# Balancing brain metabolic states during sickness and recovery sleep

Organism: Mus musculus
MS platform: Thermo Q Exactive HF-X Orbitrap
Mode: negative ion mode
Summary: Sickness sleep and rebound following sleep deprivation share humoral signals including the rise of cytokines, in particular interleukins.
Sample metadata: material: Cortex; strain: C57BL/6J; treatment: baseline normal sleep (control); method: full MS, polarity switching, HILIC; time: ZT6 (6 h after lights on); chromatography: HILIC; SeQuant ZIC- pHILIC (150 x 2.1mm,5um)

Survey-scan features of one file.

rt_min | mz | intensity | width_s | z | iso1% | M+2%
7.26 | 258.921 | 1.0e6 | 36 | - | - | -
7.26 | 198.954 | 7.2e5 | 30 | - | - | -
7.26 | 276.931 | 4.8e5 | 36 | - | - | -
7.26 | 108.902 | 4.0e5 | 34 | - | - | -
7.28 | 89.024 | 1.2e6 | 8 | - | - | -
7.28 | 252.941 | 5.1e5 | 29 | - | - | -
7.28 | 333.095 | 4.4e5 | 8 | - | - | -
7.28 | 88.004 | 3.9e5 | 9 | - | - | -
7.28 | 304.016 | 3.6e5 | 36 | - | - | -
7.28 | 110.899 | 3.2e5 | 29 | - | - | -
7.28 | 306.013 | 2.9e5 | 32 | - | - | -
7.28 | 280.132 | 2.7e5 | 8 | - | - | -
7.30 | 70.946 | 3.5e6 | 11 | - | - | -
7.30 | 197.808 | 3.4e6 | 4 | - | - | -
7.30 | 72.943 | 2.9e6 | 11 | - | - | -
7.30 | 195.811 | 2.6e6 | 6 | - | - | -
7.30 | 134.895 | 1.6e6 | 35 | - | - | -
7.30 | 199.805 | 1.6e6 | 6 | - | - | -
7.30 | 120.070 | 1.4e6 | 4 | - | - | -
7.30 | 114.056 | 1.1e6 | 4 | - | - | -
7.30 | 136.892 | 6.1e5 | 10 | - | - | -
7.30 | 132.946 | 4.7e5 | 15 | - | - | -
7.30 | 162.842 | 3.6e5 | 4 | - | - | -
7.30 | 164.839 | 3.1e5 | 4 | - | - | -
7.30 | 107.036 | 3.0e5 | 16 | - | - | -
7.32 | 174.957 | 2.9e6 | 9 | - | - | -
7.32 | 92.928 | 2.2e6 | 11 | - | - | -
7.32 | 94.925 | 1.5e6 | 10 | - | - | -
7.32 | 74.940 | 5.9e5 | 16 | - | - | -
7.34 | 174.899 | 8.9e5 | 30 | - | - | -
7.34 | 172.901 | 8.7e5 | 30 | - | - | -
7.34 | 156.946 | 7.4e5 | 24 | - | - | -
7.35 | 215.033 | 1.8e6 | 35 | - | - | -
7.35 | 142.998 | 1.8e6 | 16 | - | - | -
7.35 | 97.973 | 1.0e6 | 26 | - | - | -
7.35 | 152.996 | 9.7e5 | 7 | - | - | -
7.35 | 96.977 | 7.7e5 | 7 | - | - | -
7.35 | 132.868 | 7.2e5 | 24 | - | - | -
7.35 | 217.030 | 6.3e5 | 33 | - | - | -
7.35 | 111.020 | 4.8e5 | 9 | - | - | -
